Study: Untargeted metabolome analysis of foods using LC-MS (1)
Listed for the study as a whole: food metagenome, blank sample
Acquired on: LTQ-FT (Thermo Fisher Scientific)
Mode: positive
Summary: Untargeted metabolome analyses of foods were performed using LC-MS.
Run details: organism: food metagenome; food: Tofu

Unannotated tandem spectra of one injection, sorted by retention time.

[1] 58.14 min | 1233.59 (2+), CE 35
{"peaks": [[1048.4329, 1], [1613.2006, 2], [1845.9954, 2], [1860.2225, 3], [1890.5297, 4], [1893.3191, 3], [1897.6116, 6], [1907.6420, 2], [1912.6105, 2], [1920.2328, 2], [1924.8754, 3], [1937.3461, 1], [1941.5583, 7], [1944.2747, 3], [1952.3912, 73], [1958.5178, 2], [1959.3191, 1], [1963.1293, 5], [1965.8376, 1], [1976.8792, 2], [1978.9041, 6], [1979.7961, 2], [1981.9144, 100], [1984.6560, 72], [1989.6317, 3], [1993.3915, 22], [1996.4934, 26], [1998.5609, 3]]}

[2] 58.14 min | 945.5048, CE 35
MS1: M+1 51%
{"peaks": [[285.9756, 3], [313.2443, 4], [325.3671, 3], [331.1258, 3], [365.3765, 4], [381.1542, 9], [391.2353, 5], [421.1578, 40], [437.3480, 5], [439.2463, 88], [457.2482, 84], [479.1871, 6], [517.8766, 6], [535.5283, 10], [553.3500, 17], [571.5001, 4], [579.3202, 29], [581.5837, 6], [589.2065, 10], [597.3209, 86], [597.9476, 3], [615.3163, 100], [633.2064, 3], [693.2469, 5], [711.4150, 9], [729.2472, 10], [747.2806, 14], [764.6664, 10]]}

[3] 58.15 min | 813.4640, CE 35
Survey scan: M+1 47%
{"peaks": [[262.8902, 2], [291.2101, 1], [311.0557, 1], [315.2247, 1], [321.2573, 1], [351.2134, 5], [365.1251, 1], [381.4450, 5], [399.1398, 2], [403.6633, 1], [419.3082, 1], [421.3202, 17], [439.2665, 49], [456.7451, 2], [457.4041, 56], [474.6888, 1], [575.2447, 3], [579.4088, 8], [597.3867, 27], [605.3005, 1], [614.3401, 3], [615.3203, 100], [633.1108, 19], [650.7795, 2], [795.0258, 1]]}

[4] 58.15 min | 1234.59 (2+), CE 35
{"peaks": [[421.4174, 8], [439.4045, 5], [457.2029, 8], [615.1730, 10], [1748.0350, 5], [1853.5455, 22], [1865.6998, 7], [1880.3787, 6], [1885.0873, 5], [1886.0676, 14], [1901.3499, 4], [1908.6940, 12], [1915.1228, 9], [1929.1686, 46], [1932.8331, 13], [1945.7742, 55], [1947.1897, 68], [1954.0579, 8], [1961.3788, 10], [1962.3717, 74], [1979.4960, 15], [1981.6041, 4], [1984.6041, 10], [1989.8461, 43], [1996.6306, 80], [1997.5717, 54], [1998.8500, 100], [1999.6082, 33]]}

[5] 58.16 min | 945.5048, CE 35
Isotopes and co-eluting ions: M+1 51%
{"peaks": [[351.3076, 8], [400.2808, 10], [421.4551, 13], [422.4066, 37], [439.3773, 57], [440.3299, 100], [456.9395, 9], [458.4744, 17], [514.8129, 8], [554.6519, 13], [572.1167, 25], [580.1490, 8], [588.9925, 47], [589.9547, 24], [598.4938, 61], [604.0792, 15], [615.3633, 38], [616.2107, 78], [693.3172, 21], [708.3879, 6], [712.3090, 11], [713.6497, 14], [730.2397, 18], [734.0809, 6], [765.0687, 15], [766.2295, 21], [781.7700, 8], [928.0305, 7]]}

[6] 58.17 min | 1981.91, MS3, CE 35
{"peaks": [[862.1149, 8], [1710.2231, 8], [1790.5349, 9], [1806.5847, 9], [1831.8467, 5], [1844.1345, 5], [1876.7515, 33], [1878.0769, 6], [1890.8198, 10], [1903.4492, 6], [1911.1433, 25], [1912.0833, 6], [1919.4966, 16], [1922.1296, 25], [1925.7959, 15], [1929.7327, 28], [1935.5647, 9], [1936.3225, 22], [1937.3308, 7], [1940.0823, 100], [1945.1853, 8], [1948.3076, 7], [1949.2517, 16], [1951.9551, 21], [1957.4304, 16], [1962.7439, 9], [1966.4788, 18], [1979.0793, 5]]}

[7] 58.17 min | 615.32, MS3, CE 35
{"peaks": [[172.1399, 4], [191.2668, 6], [263.2145, 12], [341.2229, 9], [347.3790, 6], [351.4288, 9], [403.6035, 18], [421.3797, 40], [439.6227, 13], [445.5310, 10], [457.3969, 5], [487.3831, 8], [535.3036, 14], [555.2095, 6], [579.6107, 51], [597.4848, 100]]}

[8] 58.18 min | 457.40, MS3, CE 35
{"peaks": [[149.2516, 5], [175.2836, 16], [189.2434, 12], [195.1841, 5], [207.1226, 3], [213.2643, 5], [219.0208, 7], [251.3739, 6], [261.3285, 19], [271.2054, 8], [275.3124, 8], [285.2247, 6], [290.9785, 2], [313.1560, 6], [317.2934, 15], [327.3612, 4], [329.4409, 6], [343.3040, 3], [369.4705, 14], [379.3129, 2], [387.3093, 3], [403.4494, 21], [411.3779, 24], [421.3265, 25], [427.3517, 23], [439.3565, 100]]}

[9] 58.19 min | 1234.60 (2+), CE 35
{"peaks": [[457.1308, 4], [1803.9001, 4], [1857.7418, 6], [1895.3982, 11], [1923.9371, 36], [1936.9005, 13], [1941.4635, 12], [1943.8177, 12], [1945.7928, 41], [1948.4592, 56], [1965.7135, 5], [1973.5260, 7], [1975.9633, 4], [1978.3737, 6], [1980.1842, 91], [1981.9052, 12], [1983.0413, 11], [1985.1864, 11], [1985.9982, 20], [1986.7839, 5], [1993.0558, 59], [1994.1124, 7], [1994.8303, 10], [1995.6427, 7], [1996.7693, 8], [1997.8914, 83], [1998.7567, 100], [1999.9407, 29]]}

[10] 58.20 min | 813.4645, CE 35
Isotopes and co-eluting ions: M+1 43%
{"peaks": [[227.1654, 2], [236.9480, 2], [249.0790, 1], [291.3215, 2], [315.1068, 1], [351.2449, 4], [357.2648, 2], [363.3890, 3], [365.3713, 2], [381.2915, 8], [391.3394, 3], [399.3960, 1], [403.3426, 4], [409.3131, 4], [421.3653, 40], [427.3027, 2], [439.3641, 84], [457.3102, 100], [474.8687, 2], [561.2761, 2], [567.5628, 3], [568.9852, 2], [579.5226, 19], [597.2969, 67], [614.8750, 39], [615.4832, 96], [633.2202, 33], [650.8615, 2]]}

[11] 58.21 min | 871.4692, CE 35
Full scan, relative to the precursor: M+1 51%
{"peaks": [[257.1133, 6], [335.3087, 4], [349.2603, 1], [357.0170, 2], [370.8575, 1], [377.4199, 5], [379.2202, 2], [384.9617, 3], [401.4755, 4], [411.1881, 1], [421.0622, 1], [437.4209, 29], [438.4703, 1], [453.7409, 4], [455.3765, 4], [467.4379, 9], [479.5103, 32], [497.2834, 100], [515.1747, 58], [595.3498, 42], [601.1595, 3], [613.3483, 12], [637.3605, 9], [654.0820, 12], [655.2255, 36], [673.3354, 60], [691.0165, 17], [708.3950, 2]]}

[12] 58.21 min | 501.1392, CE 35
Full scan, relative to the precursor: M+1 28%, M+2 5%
{"peaks": [[213.0643, 2], [231.0093, 2], [271.0612, 100], [313.2319, 1], [379.2613, 1], [483.1999, 3]]}

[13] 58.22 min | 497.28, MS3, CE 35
{"peaks": [[157.0838, 4], [161.0939, 7], [177.3777, 2], [185.5032, 10], [199.3133, 8], [205.0884, 4], [209.0781, 10], [213.5459, 4], [226.8664, 3], [243.1746, 6], [267.1770, 10], [313.2759, 5], [353.3196, 11], [401.4078, 23], [419.3067, 43], [437.4130, 43], [439.2015, 6], [454.5838, 5], [455.4479, 4], [466.6826, 9], [467.6121, 13], [479.4090, 100]]}

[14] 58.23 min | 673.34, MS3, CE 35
{"peaks": [[236.7240, 28], [281.2569, 23], [321.0986, 31], [497.2934, 100], [581.3419, 76], [655.4538, 37]]}

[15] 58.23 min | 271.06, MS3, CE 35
{"peaks": [[109.0132, 2], [133.0527, 1], [145.0547, 14], [149.0220, 29], [152.3250, 1], [152.9394, 69], [158.9721, 15], [161.2177, 3], [164.9718, 9], [169.2142, 1], [171.1648, 2], [173.1223, 3], [175.0536, 1], [181.0544, 1], [186.9206, 10], [197.1441, 5], [200.9641, 7], [203.0458, 2], [215.1309, 100], [225.0904, 16], [227.0728, 4], [229.0124, 7], [243.1353, 78], [253.0448, 42]]}

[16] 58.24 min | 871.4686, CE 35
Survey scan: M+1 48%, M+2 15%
{"peaks": [[291.2468, 3], [353.4221, 4], [361.2454, 2], [401.4841, 2], [407.2759, 3], [418.8752, 2], [436.8210, 4], [437.4385, 14], [439.3841, 7], [455.1893, 2], [467.3121, 6], [479.3811, 19], [485.4152, 2], [497.3159, 100], [509.8806, 2], [511.4747, 1], [515.2468, 62], [515.9061, 1], [577.3588, 6], [595.3425, 23], [613.2939, 3], [637.3041, 4], [655.3388, 32], [673.2819, 23], [691.0221, 7], [691.6859, 2], [709.2634, 1], [853.4521, 1]]}

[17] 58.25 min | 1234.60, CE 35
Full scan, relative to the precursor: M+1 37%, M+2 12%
{"peaks": [[439.2883, 5], [1019.0758, 4], [1042.1641, 8], [1163.6899, 26], [1170.4736, 9], [1189.1521, 100], [1215.9137, 23]]}

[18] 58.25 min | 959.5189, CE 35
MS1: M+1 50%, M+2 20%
{"peaks": [[621.7303, 45], [765.0620, 80], [840.4721, 23], [898.4623, 100]]}

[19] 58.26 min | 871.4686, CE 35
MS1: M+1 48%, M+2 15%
{"peaks": [[269.2498, 3], [351.1695, 3], [364.0679, 3], [419.1458, 13], [420.4811, 4], [437.3292, 21], [438.2744, 6], [457.3917, 5], [476.2865, 4], [480.3727, 16], [497.3405, 26], [498.3669, 100], [515.3269, 43], [516.4176, 44], [532.6649, 4], [576.3478, 6], [578.2053, 3], [595.3644, 6], [596.4425, 10], [638.7258, 4], [654.2944, 6], [655.2305, 12], [656.1874, 27], [672.8428, 6], [674.3137, 10], [691.2066, 6], [691.9198, 6], [770.7873, 4]]}

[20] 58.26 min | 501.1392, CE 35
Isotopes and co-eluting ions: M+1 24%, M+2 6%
{"peaks": [[213.1467, 2], [271.0690, 100], [313.1840, 2], [379.2133, 2], [483.1636, 3]]}

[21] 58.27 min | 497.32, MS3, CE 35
{"peaks": [[159.2678, 3], [169.3331, 7], [171.1992, 3], [178.9385, 6], [204.9527, 4], [207.6784, 2], [243.2656, 4], [277.5876, 6], [311.9136, 5], [329.1105, 2], [335.7812, 3], [349.3622, 3], [353.4328, 16], [379.5479, 2], [401.4312, 6], [407.3599, 8], [419.5119, 49], [437.4897, 43], [439.4211, 19], [455.5438, 8], [467.5459, 11], [479.2061, 100], [479.8339, 23]]}

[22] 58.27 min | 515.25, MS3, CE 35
{"peaks": [[161.0349, 10], [176.7252, 5], [207.0732, 8], [215.3818, 14], [267.2275, 47], [281.4271, 30], [315.7276, 14], [317.2673, 33], [377.5226, 9], [379.1959, 44], [423.4515, 10], [437.4217, 27], [439.5175, 83], [455.5810, 22], [467.3145, 31], [473.2850, 10], [479.2819, 46], [497.3134, 100]]}

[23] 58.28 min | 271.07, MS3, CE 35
{"peaks": [[121.0541, 3], [132.8854, 3], [145.0410, 17], [146.9544, 1], [148.9389, 36], [152.9251, 84], [158.9045, 15], [164.9250, 3], [171.3274, 1], [173.1487, 2], [175.0742, 2], [181.0569, 1], [183.8929, 1], [187.1154, 7], [197.0718, 3], [199.0907, 1], [201.2566, 3], [202.8092, 1], [215.1396, 100], [225.0764, 11], [227.0260, 5], [229.1664, 4], [243.1078, 69], [253.1251, 43]]}

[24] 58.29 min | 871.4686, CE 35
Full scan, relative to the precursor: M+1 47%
{"peaks": [[317.2085, 1], [349.3326, 1], [365.2247, 4], [377.3149, 2], [401.1514, 3], [407.3656, 2], [419.3877, 12], [437.3489, 20], [439.2991, 5], [454.8854, 5], [456.9317, 2], [467.5429, 4], [479.2189, 20], [497.3075, 100], [515.3420, 63], [533.2272, 1], [577.2711, 2], [590.4337, 1], [595.3282, 20], [613.5775, 8], [637.3907, 6], [655.2397, 36], [673.1613, 21], [691.0123, 15], [833.1810, 3], [835.0247, 1]]}

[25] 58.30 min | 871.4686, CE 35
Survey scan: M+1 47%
{"peaks": [[309.2419, 6], [315.0098, 4], [399.4665, 5], [419.3412, 5], [437.3131, 9], [438.3117, 10], [455.2872, 5], [477.4830, 3], [479.5583, 15], [480.3570, 11], [497.2811, 100], [498.3584, 49], [515.1115, 37], [516.3184, 31], [577.4568, 9], [595.4091, 11], [596.3521, 9], [613.9409, 3], [632.1528, 4], [655.1349, 16], [656.5073, 14], [673.2451, 29], [674.3587, 13], [691.3381, 10], [692.1304, 12], [697.3534, 3], [708.9092, 4], [822.5505, 5]]}

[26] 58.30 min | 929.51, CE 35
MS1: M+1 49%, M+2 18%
{"peaks": [[442.3095, 55], [454.9665, 13], [480.1994, 39], [561.7825, 78], [581.6038, 68], [599.6738, 36], [633.2782, 15], [660.4888, 15], [662.6242, 26], [797.3449, 39], [821.0737, 100], [898.7978, 23], [912.1113, 10]]}

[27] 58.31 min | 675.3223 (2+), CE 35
{"peaks": [[223.0101, 7], [301.2426, 43], [313.3069, 31], [315.3348, 100], [360.9378, 18], [406.3434, 15], [464.7719, 14], [498.3626, 31], [506.5423, 18], [512.4392, 32], [525.3666, 30], [613.6590, 6], [615.8517, 42], [631.4866, 33], [643.0096, 55], [656.6263, 23], [661.6573, 20], [751.7081, 53], [911.3870, 29], [1145.9690, 19]]}

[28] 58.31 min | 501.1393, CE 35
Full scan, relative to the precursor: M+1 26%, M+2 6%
{"peaks": [[213.1023, 2], [231.0507, 1], [271.0446, 100], [313.1863, 1], [482.9673, 4]]}

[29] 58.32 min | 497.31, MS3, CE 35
{"peaks": [[147.3020, 22], [189.1004, 9], [220.8744, 6], [229.2222, 12], [243.3805, 6], [257.4229, 19], [265.0886, 10], [315.0338, 27], [323.2029, 8], [339.1400, 23], [353.2403, 20], [377.2986, 9], [407.6316, 35], [409.2857, 6], [419.3305, 24], [437.2652, 100], [439.4263, 37], [455.3463, 7], [467.3893, 20], [479.3518, 97]]}

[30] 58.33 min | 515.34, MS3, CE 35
{"peaks": [[188.9635, 9], [199.2025, 6], [219.2263, 26], [333.3464, 29], [407.4637, 40], [419.5034, 10], [425.6394, 15], [437.5242, 23], [455.3291, 19], [467.1378, 24], [479.4143, 10], [497.4249, 100]]}

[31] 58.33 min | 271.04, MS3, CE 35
{"peaks": [[95.0232, 1], [121.0495, 1], [133.0295, 3], [141.0267, 1], [144.9120, 11], [148.9429, 40], [151.8586, 3], [153.0369, 100], [156.9916, 6], [159.1019, 21], [164.9926, 7], [182.8885, 1], [187.1565, 10], [196.9841, 8], [204.9646, 3], [215.1099, 98], [224.0315, 2], [225.0818, 6], [227.1868, 1], [228.9965, 2], [243.0991, 77], [253.1080, 42], [253.7681, 1]]}

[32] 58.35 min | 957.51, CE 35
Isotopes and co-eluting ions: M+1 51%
{"peaks": [[437.3753, 100], [457.1277, 9], [467.3070, 34], [614.7653, 9], [631.1915, 9], [698.5573, 60], [795.3401, 16], [811.2345, 30], [825.4539, 42], [842.9136, 18], [846.8151, 36], [921.5555, 8], [923.3897, 29]]}

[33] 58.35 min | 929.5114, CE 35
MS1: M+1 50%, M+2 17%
{"peaks": [[349.2762, 17], [439.3465, 12], [441.5415, 10], [504.0944, 25], [557.7310, 25], [581.3063, 28], [753.0071, 100], [767.4787, 25], [841.1022, 38], [884.7255, 52], [893.9555, 14], [911.7215, 19]]}

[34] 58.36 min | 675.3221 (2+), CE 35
{"peaks": [[285.2160, 17], [289.1964, 22], [297.1591, 16], [321.3905, 12], [361.3601, 23], [398.1907, 12], [429.1143, 17], [494.5105, 8], [496.1806, 18], [512.1506, 7], [512.8364, 15], [519.5765, 19], [631.3500, 100], [639.6465, 15], [643.5203, 11], [645.0633, 9], [657.2758, 95], [714.5222, 26], [759.3364, 15], [763.9264, 46], [794.2514, 9], [851.1931, 23], [887.6535, 31], [910.9302, 8], [956.6733, 18], [973.6519, 18], [1043.4183, 17], [1071.5803, 7]]}

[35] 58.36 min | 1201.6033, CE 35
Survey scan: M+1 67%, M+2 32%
{"peaks": [[348.7824, 72], [648.6103, 100], [1098.0605, 88], [1165.6100, 84]]}

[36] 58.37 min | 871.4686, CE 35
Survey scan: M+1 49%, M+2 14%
{"peaks": [[353.3261, 9], [364.9840, 9], [385.1064, 12], [419.4865, 20], [420.3094, 9], [437.5284, 11], [468.4570, 11], [473.8200, 8], [479.2689, 9], [480.6579, 29], [497.3013, 48], [498.2182, 100], [514.8961, 24], [515.9246, 36], [516.5974, 27], [577.1569, 10], [578.2917, 8], [595.4858, 33], [596.5627, 20], [613.6145, 19], [655.2780, 27], [656.3085, 88], [674.5746, 11], [690.7222, 9], [691.9107, 17], [800.1254, 7], [818.1315, 12], [841.0367, 12]]}

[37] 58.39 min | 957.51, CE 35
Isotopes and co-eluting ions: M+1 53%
{"peaks": [[613.2891, 94], [685.7048, 33], [795.6896, 30], [898.1192, 100], [912.5268, 19]]}

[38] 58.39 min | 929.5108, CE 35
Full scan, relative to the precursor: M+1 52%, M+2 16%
{"peaks": [[336.2150, 38], [423.4810, 67], [581.7815, 100], [589.3396, 31], [778.5983, 40], [851.4432, 27], [893.7123, 51]]}

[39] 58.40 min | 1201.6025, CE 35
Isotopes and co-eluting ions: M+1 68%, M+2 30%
{"peaks": [[386.7108, 11], [403.2242, 60], [509.5654, 100], [599.8483, 11], [779.6202, 21], [872.1423, 36], [1097.9470, 51], [1105.7893, 28], [1113.7860, 23], [1117.4417, 57]]}

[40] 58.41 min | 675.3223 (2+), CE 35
{"peaks": [[198.0008, 13], [315.2443, 42], [343.0353, 24], [360.3514, 21], [383.2670, 20], [394.4459, 42], [419.3452, 12], [465.1067, 24], [478.5898, 15], [489.2667, 34], [512.7164, 84], [513.4689, 11], [517.0884, 8], [539.2294, 21], [585.1550, 19], [586.4689, 16], [625.5884, 43], [631.2399, 39], [643.1431, 100], [647.6364, 51], [657.4706, 37], [786.3721, 12], [886.4421, 35], [887.6862, 31], [995.3260, 22], [1020.8434, 12], [1161.4785, 20], [1252.0870, 12]]}

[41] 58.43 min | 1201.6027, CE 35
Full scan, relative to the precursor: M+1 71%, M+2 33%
{"peaks": [[379.9627, 100], [586.1133, 82], [1005.5259, 86], [1008.4790, 84]]}

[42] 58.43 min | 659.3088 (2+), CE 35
{"peaks": [[270.9142, 8], [285.1100, 7], [399.9285, 17], [405.1979, 6], [408.2490, 17], [409.0717, 7], [411.5707, 8], [455.3575, 6], [462.1456, 23], [487.3161, 7], [490.3274, 10], [495.9962, 20], [529.2917, 13], [549.6554, 11], [569.1635, 21], [576.7023, 12], [586.0543, 100], [614.3042, 12], [640.7846, 9], [641.8724, 33], [688.6384, 9], [785.1335, 9], [815.4056, 7], [833.1821, 44], [923.3190, 31], [978.8619, 7], [1009.1194, 48], [1305.2583, 8]]}

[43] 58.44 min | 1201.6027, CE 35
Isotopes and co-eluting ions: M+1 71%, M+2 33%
{"peaks": [[716.4418, 100], [875.6222, 68], [957.8918, 22], [996.2731, 76], [999.5928, 45], [1001.5197, 72], [1048.3258, 27], [1065.6333, 53], [1140.5081, 12], [1181.4937, 50]]}

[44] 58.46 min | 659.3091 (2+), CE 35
{"peaks": [[249.3309, 7], [287.2759, 17], [338.1427, 5], [393.1485, 5], [408.1566, 12], [417.0140, 9], [471.3526, 7], [481.5659, 10], [493.4933, 7], [505.0533, 6], [537.0420, 7], [549.3794, 18], [566.9421, 10], [570.2728, 15], [578.2194, 13], [586.1589, 100], [627.0944, 6], [640.4716, 13], [641.6494, 21], [724.8637, 8], [742.3742, 12], [833.2911, 40], [922.3857, 12], [923.0425, 7], [991.1358, 6], [1009.2944, 20], [1047.2791, 16], [1069.3884, 10]]}

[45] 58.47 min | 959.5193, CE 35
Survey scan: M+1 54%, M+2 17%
{"peaks": [[575.3760, 11], [585.3741, 21], [597.9508, 31], [659.6197, 18], [765.2073, 25], [839.8710, 24], [915.5273, 54], [925.1910, 100]]}

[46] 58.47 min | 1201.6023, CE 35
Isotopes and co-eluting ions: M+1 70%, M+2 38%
{"peaks": [[656.0679, 55], [699.4978, 40], [917.3732, 94], [1124.0552, 100], [1129.4736, 17], [1171.7777, 99]]}

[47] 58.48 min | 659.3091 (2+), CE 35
{"peaks": [[230.5865, 2], [273.0192, 3], [309.1926, 3], [323.0992, 2], [375.1173, 2], [399.2906, 4], [408.1281, 8], [416.9786, 3], [462.0520, 4], [480.6830, 2], [487.2067, 6], [490.1986, 14], [495.9637, 32], [496.9457, 2], [504.9507, 8], [549.2513, 3], [556.8453, 2], [578.1314, 6], [586.0735, 100], [641.2585, 7], [815.2273, 8], [833.2525, 22], [922.8220, 9], [923.4487, 8], [979.3569, 5], [1009.2036, 25], [1010.4106, 2], [1069.0844, 3]]}

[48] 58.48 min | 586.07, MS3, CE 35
{"peaks": [[549.2261, 100]]}

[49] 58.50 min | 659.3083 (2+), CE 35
{"peaks": [[290.6224, 6], [337.7266, 9], [399.2104, 5], [408.1311, 4], [437.0272, 7], [458.3058, 6], [490.1547, 7], [495.9525, 16], [528.2090, 4], [549.2469, 22], [551.1624, 10], [557.2295, 5], [566.7994, 6], [586.1355, 100], [611.7906, 8], [615.0328, 9], [616.3212, 33], [623.2682, 5], [628.9113, 7], [641.3442, 17], [738.2673, 59], [814.9756, 5], [833.3215, 29], [906.9736, 5], [979.4898, 7], [995.1458, 4], [1009.2089, 34]]}

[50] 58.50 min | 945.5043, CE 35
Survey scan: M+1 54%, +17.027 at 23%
{"peaks": [[357.2751, 19], [379.6658, 15], [399.3413, 6], [403.4188, 33], [409.3035, 17], [417.4429, 7], [421.2642, 81], [421.9570, 8], [431.4532, 10], [439.3763, 55], [457.2724, 100], [516.9740, 6], [553.3265, 10], [571.2446, 33], [579.4932, 29], [589.1570, 15], [596.9819, 36], [597.6197, 40], [614.5499, 21], [615.5456, 100], [632.6933, 20], [633.6640, 12], [639.5520, 22], [645.4035, 7], [728.9990, 19], [747.3483, 8], [765.1422, 18], [795.2236, 5]]}

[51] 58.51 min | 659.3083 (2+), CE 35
{"peaks": [[399.3558, 7], [408.2504, 11], [411.0786, 4], [416.9348, 3], [454.1514, 5], [496.0100, 47], [497.7100, 5], [504.8196, 11], [549.2381, 11], [566.6478, 7], [577.1137, 4], [577.9086, 5], [586.0723, 100], [623.3867, 3], [641.6439, 10], [650.1247, 6], [682.2022, 3], [746.9138, 13], [760.7149, 4], [765.2833, 3], [779.3832, 4], [815.1993, 10], [833.2301, 32], [923.2879, 14], [979.2880, 3], [991.3023, 3], [1009.1862, 36], [1069.0992, 5]]}
